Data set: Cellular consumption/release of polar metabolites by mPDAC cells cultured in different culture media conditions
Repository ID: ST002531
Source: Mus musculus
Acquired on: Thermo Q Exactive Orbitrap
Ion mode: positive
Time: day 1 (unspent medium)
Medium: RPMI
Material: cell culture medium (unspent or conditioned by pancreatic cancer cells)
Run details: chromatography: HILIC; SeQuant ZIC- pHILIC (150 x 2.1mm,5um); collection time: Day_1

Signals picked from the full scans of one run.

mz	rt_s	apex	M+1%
311.132	317	2.4e5	-
177.069	317	1.7e5	-
134.060	317	9.0e4	-
253.196	317	6.1e4	-
318.301	317	4.8e4	-
272.259	317	4.1e4	-
153.141	318	3.1e5	-
267.078	318	2.8e5	19
135.123	318	1.1e5	-
522.873	318	6.8e4	-
191.165	318	6.2e4	-
167.101	318	4.2e4	-
204.124	319	1.7e5	-
316.119	319	1.1e5	-
77.038	319	8.3e4	-
133.064	319	7.0e4	-
380.338	319	6.5e4	-
216.123	319	4.7e4	-
366.373	319	4.7e4	-
348.159	321	1.3e5	-
390.322	321	8.0e4	-
222.113	321	7.8e4	-
163.076	321	7.3e4	-
335.079	321	7.2e4	-
496.422	321	5.6e4	-
385.197	321	5.3e4	-
184.731	321	4.7e4	-
198.088	322	4.2e5	17
158.118	322	1.6e5	-
138.092	322	6.6e4	-
168.946	322	6.5e4	-
364.343	322	5.3e4	-
668.737	322	5.1e4	-
166.075	323	3.3e5	-
159.548	323	1.8e5	-
199.170	323	8.6e4	-
199.145	323	7.1e4	-
320.606	323	5.7e4	-
360.180	323	5.5e4	-
128.108	324	4.6e5	-
